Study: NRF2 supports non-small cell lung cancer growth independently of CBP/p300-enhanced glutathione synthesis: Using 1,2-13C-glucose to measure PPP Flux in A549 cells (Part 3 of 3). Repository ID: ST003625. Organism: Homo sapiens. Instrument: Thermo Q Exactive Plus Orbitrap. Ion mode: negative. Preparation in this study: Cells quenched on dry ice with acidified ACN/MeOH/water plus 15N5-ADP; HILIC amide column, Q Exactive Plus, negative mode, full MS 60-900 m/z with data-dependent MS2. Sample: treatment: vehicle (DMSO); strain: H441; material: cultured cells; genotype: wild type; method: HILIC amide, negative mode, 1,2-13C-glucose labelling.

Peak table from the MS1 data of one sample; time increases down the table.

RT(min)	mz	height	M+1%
3.33	244.103	1.2e6	28
3.33	243.099	7.8e5	-
3.33	188.041	7.1e5	-
3.33	198.069	4.9e5	-
3.33	427.072	3.4e5	-
3.34	152.064	2.1e6	17
3.34	140.985	5.5e5	-
3.34	512.334	5.0e5	-
3.34	245.975	4.9e5	-
3.34	187.097	1.7e6	-
3.34	61.987	1.2e6	-
3.35	174.001	2.7e6	-
3.35	176.008	1.6e6	-
3.35	189.055	3.9e5	-
3.36	103.039	3.7e5	-
3.36	337.906	6.7e5	-
3.36	187.048	4.7e5	-
3.37	134.894	8.9e5	-
3.38	114.935	2.1e6	-
3.38	125.899	1.0e6	-
3.38	135.970	3.9e5	-
3.38	95.980	3.5e5	-
3.38	330.117	2.6e6	17
3.38	332.124	1.9e6	11
3.38	88.039	7.5e5	-
3.38	286.091	3.7e5	-
3.39	146.081	5.3e5	-
3.39	202.108	4.6e5	-
3.39	256.077	4.4e5	-
3.39	276.062	3.5e5	-
3.39	254.080	8.4e5	-
3.40	243.062	6.0e5	-
3.40	187.038	5.1e5	-
3.40	114.935	2.1e6	-
3.40	151.060	1.1e6	-
3.40	327.000	3.8e5	-
3.40	187.048	3.7e5	-
3.41	88.996	2.3e6	-
3.41	159.018	2.3e6	-
3.41	204.048	2.6e6	-
3.41	276.085	2.2e6	17
3.41	125.899	1.0e6	-
3.41	241.093	7.9e5	-
3.41	339.904	3.6e5	-
3.42	278.092	1.2e6	14
3.42	147.044	7.7e5	-
3.42	89.015	6.9e5	-
3.42	324.993	6.3e5	-
3.42	357.068	3.7e5	-
3.42	89.050	2.4e6	6
3.42	232.059	1.2e6	15
3.43	203.082	4.5e6	12
3.43	127.025	6.6e5	-
3.44	313.052	4.9e5	-
3.45	144.066	1.0e6	-
3.45	91.058	1.6e6	-
3.45	227.016	1.2e6	-
3.45	125.899	1.2e6	-
3.45	225.019	1.1e6	-
3.45	92.927	9.9e5	-
3.45	132.867	9.9e5	-
3.45	102.956	7.7e5	-
3.45	125.000	5.5e5	-
3.45	258.066	5.0e5	-
3.45	254.080	3.9e5	-
3.45	383.230	3.5e5	-
3.45	195.810	3.2e5	-
3.46	312.121	5.0e6	15
3.46	87.019	4.0e6	-
3.46	202.041	3.0e6	-
3.46	314.128	1.9e6	14
3.46	199.033	9.5e5	-
3.46	244.108	6.3e5	-
3.46	183.069	5.1e5	-
3.46	177.051	4.5e5	-
3.46	240.111	3.7e5	-
3.47	198.074	2.2e6	10
3.47	242.101	1.2e6	12
3.47	220.082	3.7e5	-
3.47	256.059	1.6e6	12
3.47	227.103	1.5e6	-
3.47	197.807	5.7e5	-
3.47	134.894	5.0e5	-
3.47	257.939	4.6e5	-
3.47	219.106	4.3e5	-
3.47	202.108	3.9e5	-
3.47	261.055	3.4e5	-
3.48	381.039	3.5e5	-
3.48	315.059	9.5e5	-
3.48	137.035	3.3e5	-
3.49	173.081	7.5e5	-
3.49	317.065	6.0e5	-
3.49	385.053	3.5e5	-
3.50	312.130	4.6e5	-
3.51	91.002	1.8e6	-
3.51	271.032	4.7e5	-
3.51	269.026	3.3e5	-
3.52	89.050	2.1e6	-
3.52	91.058	1.4e6	-
3.52	135.067	6.4e5	-
